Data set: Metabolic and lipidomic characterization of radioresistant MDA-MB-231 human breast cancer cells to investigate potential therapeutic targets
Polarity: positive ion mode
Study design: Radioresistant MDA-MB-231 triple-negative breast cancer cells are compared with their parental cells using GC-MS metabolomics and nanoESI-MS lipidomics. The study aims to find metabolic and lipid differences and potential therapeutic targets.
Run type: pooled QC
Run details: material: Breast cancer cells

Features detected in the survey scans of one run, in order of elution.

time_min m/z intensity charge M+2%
1.11 1042.2 1.6e4 - -
1.11 592.8 3.0e4 - -
1.11 718.5 2.9e4 - -
1.11 768.5 2.6e4 1 -
1.11 563.4 2.6e4 - -
1.11 750.3 1.7e4 - -
1.11 776.2 2.3e4 - -
1.11 774.8 2.2e4 - -
1.11 782.3 2.2e4 - -
1.11 706.3 1.9e4 - -
1.11 564.5 1.8e4 - -
1.11 590.5 1.7e4 - -
1.11 1054.0 1.6e4 - -
1.12 783.4 2.4e4 - -
1.12 811.3 2.1e4 - -
1.12 1033.4 1.8e4 - -
1.12 809.3 1.7e4 - -
1.12 630.9 1.7e4 - -
1.12 625.4 1.6e4 - -
1.12 564.1 2.6e4 - -
1.12 793.3 2.0e4 - -
1.12 780.3 1.8e4 - -
1.12 1072.3 1.6e4 - -
1.12 611.6 2.6e4 1 -
1.12 608.2 2.5e4 - -
1.12 986.3 2.2e4 1 -
1.12 840.9 2.0e4 - -
1.12 537.2 2.0e4 - -
1.12 754.5 1.6e4 - -
1.12 796.7 1.6e4 - -
1.12 1014.3 2.9e4 - -
1.12 609.3 2.7e4 - -
1.12 782.9 2.3e4 - -
1.12 823.1 2.1e4 - -
1.12 746.1 2.1e4 - -
1.12 671.2 1.9e4 - -
1.12 1168.4 1.7e4 1 -
1.12 782.5 3.3e4 - -
1.12 895.6 2.6e4 - -
1.12 684.2 1.9e4 - -
